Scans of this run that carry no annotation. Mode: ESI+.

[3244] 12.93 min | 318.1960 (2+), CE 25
{(84.4927 13) (89.0597 100) (89.8019 12) (102.0675 30) (109.3001 12) (116.1316 11) (126.1670 11) (130.9958 12) (133.0858 72) (161.6824 10) (162.6591 11) (173.5408 23) (173.5495 20) (177.1122 18) (202.0777 34) (238.9396 12) (527.2734 11) (636.1195 11)}

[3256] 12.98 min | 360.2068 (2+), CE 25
{(87.0441 44) (89.0599 100) (99.0439 30) (106.1898 16) (111.0440 23) (133.0859 92) (171.7760 17) (173.5427 25) (177.1119 27) (191.2655 17) (202.0777 47) (219.1225 20) (221.1540 24) (235.5135 19) (237.1246 17) (266.2295 18) (510.7298 17) (594.1479 23)}

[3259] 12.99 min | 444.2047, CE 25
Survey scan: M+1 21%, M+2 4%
{(150.9322 30) (150.9503 17) (180.1017 57) (202.0777 45) (253.1955 19) (269.1905 28) (271.2057 24) (283.2059 30) (299.2012 25) (303.1710 48) (317.2113 45) (318.2145 30) (323.3508 20) (328.2275 31) (346.2393 28) (347.2419 24) (399.1847 33) (444.2050 100)}

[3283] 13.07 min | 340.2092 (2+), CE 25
{(80.0546 10) (87.0440 14) (87.4699 9) (88.8932 10) (89.0597 100) (102.0675 13) (133.0859 81) (169.7311 12) (173.5468 40) (177.1119 43) (199.1255 11) (201.2851 10) (202.0777 26) (221.1398 10) (336.4532 9) (452.7374 9) (457.8933 10) (478.3934 10)}

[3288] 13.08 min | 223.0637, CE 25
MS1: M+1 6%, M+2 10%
{(113.9636 35) (131.9740 6) (132.9587 9) (137.0960 10) (137.9643 6) (141.9584 27) (150.9311 5) (150.9412 5) (155.9747 25) (156.9826 10) (159.9690 12) (177.1272 100) (177.9561 9) (178.1304 22) (182.9616 6) (200.9723 24) (202.0777 10) (223.0637 19)}

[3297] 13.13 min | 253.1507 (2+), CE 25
{(69.0699 23) (85.0284 45) (87.0263 17) (88.0393 100) (136.5782 23) (155.6042 20) (162.1124 39) (162.6120 14) (166.5799 19) (171.1201 44) (202.0777 13) (208.6271 28) (274.1649 26) (302.1959 14) (316.2115 23) (384.2746 24) (418.2626 77) (419.2660 28)}

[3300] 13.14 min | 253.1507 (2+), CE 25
{(69.0699 25) (83.0857 15) (85.0284 61) (88.0393 100) (136.5782 25) (155.6042 24) (162.1125 43) (162.6121 23) (166.5800 15) (171.1202 48) (208.6269 27) (253.1508 15) (274.1649 23) (288.1806 15) (302.1966 21) (316.2123 29) (384.2757 21) (418.2628 71)}

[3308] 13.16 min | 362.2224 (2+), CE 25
{(86.0964 15) (89.0598 100) (102.0675 21) (132.1016 13) (133.0859 71) (134.0463 10) (150.9322 19) (150.9387 13) (155.0988 12) (177.1122 29) (202.0777 26) (221.1382 12) (231.0653 10) (231.0766 40) (246.9847 10) (299.1382 13) (327.1984 15) (345.2049 17)}

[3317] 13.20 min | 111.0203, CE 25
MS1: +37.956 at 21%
{(55.9344 3) (72.9372 9) (77.9988 31) (87.0041 100) (88.0043 38) (90.9477 12) (96.0094 7) (97.0096 14) (108.9583 7)}

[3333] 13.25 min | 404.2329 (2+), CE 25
{(87.0441 20) (89.0597 84) (111.0440 17) (133.0858 100) (147.9168 16) (149.0228 16) (173.5490 23) (177.1115 26) (186.0430 16) (200.6252 16) (202.0777 48) (241.1366 25) (263.1485 24) (363.6301 18) (368.1902 17) (412.7209 19) (511.4039 20) (622.8273 19)}

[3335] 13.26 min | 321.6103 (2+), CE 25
{(110.2935 34) (124.0754 51) (143.3228 32) (148.8053 33) (161.4227 39) (170.2435 35) (173.5466 68) (202.0777 100) (206.3702 36) (217.1884 32) (232.0285 33) (287.7827 36) (294.4504 35) (331.1492 39) (397.0847 61) (447.9884 36) (552.1279 39) (558.7764 36)}

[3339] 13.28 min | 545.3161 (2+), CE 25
{(133.0858 100) (150.9339 27) (150.9407 18) (156.0770 19) (173.5474 24) (177.1119 44) (185.0156 20) (202.0777 64) (245.2118 18) (250.8167 21) (328.4633 22) (360.3443 18) (475.9298 25) (550.9199 22) (792.4494 22) (792.5333 25) (916.0489 22) (960.8403 21)}

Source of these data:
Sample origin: Homo sapiens
Instrument: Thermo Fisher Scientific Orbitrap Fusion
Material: infant stool
Clinical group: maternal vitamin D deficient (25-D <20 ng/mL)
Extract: methanol
Sample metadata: chromatography: Reversed phase; Phenomenex Luna C18 (100 mm x 1 mm, 3-micron, 100 angstrom Pore); sample source: Infant Stool MS Ionization; vitamin d status: Low
Study: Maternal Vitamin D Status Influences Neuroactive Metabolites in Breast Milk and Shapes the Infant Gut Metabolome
